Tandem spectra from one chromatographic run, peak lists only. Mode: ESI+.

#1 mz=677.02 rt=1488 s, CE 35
658.94: 1000

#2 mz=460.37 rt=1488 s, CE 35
419.44: 1000

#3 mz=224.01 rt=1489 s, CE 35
138.10: 51
140.22: 435
162.96: 112
179.42: 113
182.94: 1000
207.00: 594

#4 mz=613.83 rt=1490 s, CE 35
163.90: 416
298.31: 441
571.44: 1000
583.84: 739
611.06: 686

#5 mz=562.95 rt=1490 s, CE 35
489.45: 227
536.09: 1000
544.82: 114

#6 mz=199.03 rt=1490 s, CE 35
69.10: 323
78.65: 131
79.90: 126
81.81: 224
82.91: 164
94.08: 117
96.96: 114
107.17: 455
111.10: 163
114.08: 941
114.98: 353
123.95: 152
152.93: 696
155.12: 151
157.99: 1000
164.13: 213
180.22: 460
198.99: 261

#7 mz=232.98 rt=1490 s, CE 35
120.22: 13
176.91: 10
187.06: 16
191.79: 1000
194.85: 48
206.82: 17
209.71: 96
214.96: 25
217.79: 78

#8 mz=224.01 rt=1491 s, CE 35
177.96: 116
181.07: 35
182.95: 1000
195.97: 90
200.85: 12
205.96: 18
207.10: 751
210.10: 92
224.10: 70

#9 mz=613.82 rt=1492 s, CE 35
221.28: 218
467.78: 238
504.71: 415
595.79: 1000

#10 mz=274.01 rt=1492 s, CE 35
189.14: 439
214.12: 1000
215.83: 462

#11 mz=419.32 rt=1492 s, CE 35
126.63: 480
148.80: 734
274.77: 351
331.18: 303
378.04: 1000
395.14: 302
396.66: 163
399.11: 149
400.82: 639
401.93: 148

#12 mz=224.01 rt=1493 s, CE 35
138.74: 37
140.15: 37
177.98: 53
180.69: 18
182.86: 1000
193.14: 103
203.72: 21
205.85: 68
207.11: 906
208.28: 111

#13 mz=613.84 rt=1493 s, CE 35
226.08: 394
286.36: 664
567.03: 342
581.26: 625
596.60: 1000

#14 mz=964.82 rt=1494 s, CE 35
441.99: 1000

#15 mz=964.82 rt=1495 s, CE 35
289.63: 811
315.00: 275
432.88: 1000
806.43: 243

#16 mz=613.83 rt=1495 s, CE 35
167.72: 528
308.35: 294
479.05: 1000
540.60: 649

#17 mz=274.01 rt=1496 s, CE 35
142.98: 466
147.94: 293
151.83: 1000
216.21: 500
226.14: 216
227.11: 505
232.85: 803
246.03: 182
257.23: 571

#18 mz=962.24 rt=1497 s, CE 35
749.27: 369
932.68: 1000
943.98: 187

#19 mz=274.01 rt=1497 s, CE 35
135.35: 248
160.13: 185
169.17: 475
174.12: 171
229.79: 250
230.81: 132
245.83: 355
250.84: 582
253.12: 286
256.04: 196
257.26: 1000
260.03: 672

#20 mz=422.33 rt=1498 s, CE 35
221.94: 163
264.14: 68
276.19: 121
379.85: 25
391.09: 1000
404.80: 31
414.13: 71

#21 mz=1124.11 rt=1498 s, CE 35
634.14: 833
1068.84: 597
1082.27: 1000

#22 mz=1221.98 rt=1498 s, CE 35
443.31: 86
554.90: 35
655.10: 25
666.08: 29
777.95: 23
838.06: 21
878.07: 121
890.20: 124
958.11: 82
978.12: 23
979.15: 49
990.22: 173
1070.05: 113
1070.92: 32
1090.13: 408
1091.05: 184
1222.16: 1000

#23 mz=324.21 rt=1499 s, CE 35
212.04: 21
268.22: 1000

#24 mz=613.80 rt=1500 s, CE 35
337.48: 1000

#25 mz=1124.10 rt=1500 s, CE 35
529.61: 420
871.19: 232
872.06: 591
899.40: 232
1088.66: 1000
1124.23: 617

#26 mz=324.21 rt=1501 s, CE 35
212.12: 22
268.22: 1000

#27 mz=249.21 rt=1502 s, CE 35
98.96: 11
100.32: 16
114.73: 268
116.79: 53
132.75: 11
158.63: 14
171.71: 23
172.92: 1000
175.02: 176
190.97: 43
203.06: 29
205.26: 12
231.10: 23
237.42: 19

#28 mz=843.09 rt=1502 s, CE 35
303.89: 144
401.69: 1000
843.43: 539

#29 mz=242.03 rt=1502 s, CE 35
82.96: 152
200.96: 1000
207.07: 175
214.26: 68
224.22: 38

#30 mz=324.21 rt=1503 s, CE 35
212.10: 24
268.18: 1000

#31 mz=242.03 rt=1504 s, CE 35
127.16: 29
158.12: 40
182.04: 50
200.81: 1000
210.04: 135
219.70: 42
222.23: 48
224.16: 184

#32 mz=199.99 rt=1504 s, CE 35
93.17: 34
158.28: 72
158.96: 1000
172.02: 22
176.89: 66
183.12: 10

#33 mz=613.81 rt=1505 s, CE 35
498.54: 161
596.26: 1000

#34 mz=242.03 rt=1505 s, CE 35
196.69: 13
200.85: 1000
206.28: 88
224.01: 79

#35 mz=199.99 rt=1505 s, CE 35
68.20: 18
82.30: 16
83.07: 64
97.79: 19
99.98: 37
109.15: 16
111.15: 28
112.02: 13
122.20: 12
141.05: 17
154.28: 12
158.98: 1000
163.80: 36
176.86: 13

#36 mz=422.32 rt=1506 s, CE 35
375.72: 280
390.84: 846
404.66: 253
408.27: 1000

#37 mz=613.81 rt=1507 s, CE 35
488.71: 470
507.53: 194
567.55: 177
591.59: 1000

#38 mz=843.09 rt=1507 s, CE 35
446.62: 193
559.31: 410
612.01: 365
777.40: 1000
783.42: 307
824.53: 838

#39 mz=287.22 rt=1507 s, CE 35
126.23: 290
145.14: 83
175.18: 86
199.04: 507
225.06: 147
240.86: 777
245.07: 132
246.14: 973
264.77: 541
268.83: 1000
277.93: 732

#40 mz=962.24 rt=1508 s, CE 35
437.53: 1000
484.98: 374

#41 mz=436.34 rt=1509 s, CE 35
260.77: 29
391.22: 1000

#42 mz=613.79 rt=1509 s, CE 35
568.09: 361
595.96: 1000
613.42: 532

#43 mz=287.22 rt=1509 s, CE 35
162.84: 44
175.10: 55
182.97: 102
224.65: 44
245.87: 465
250.77: 156
268.89: 1000
278.13: 360

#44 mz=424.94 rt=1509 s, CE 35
125.16: 285
146.44: 219
171.04: 188
243.06: 337
311.93: 296
315.32: 452
348.51: 764
382.93: 753
402.03: 488
404.31: 1000
406.82: 689
407.44: 264
416.03: 749
425.08: 537

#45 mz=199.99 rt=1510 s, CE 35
70.63: 16
79.38: 18
84.01: 30
85.07: 47
85.88: 21
95.83: 18
157.91: 61
158.90: 1000
164.13: 18
181.92: 70

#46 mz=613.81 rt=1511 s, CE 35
240.01: 367
581.41: 1000

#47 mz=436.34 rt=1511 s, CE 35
165.02: 19
213.30: 21
260.82: 55
313.19: 35
390.97: 1000
392.66: 70
415.53: 54

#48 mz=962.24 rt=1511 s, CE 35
553.22: 1000

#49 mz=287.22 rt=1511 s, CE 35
161.19: 105
163.00: 150
206.91: 408
238.36: 307
242.15: 254
245.82: 365
266.37: 1000
269.26: 410

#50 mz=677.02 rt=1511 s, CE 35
364.37: 1000

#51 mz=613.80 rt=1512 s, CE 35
235.31: 1000
578.73: 218

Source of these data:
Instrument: LTQ-FT (Thermo Fisher Scientific)
Sample: blank injection
Data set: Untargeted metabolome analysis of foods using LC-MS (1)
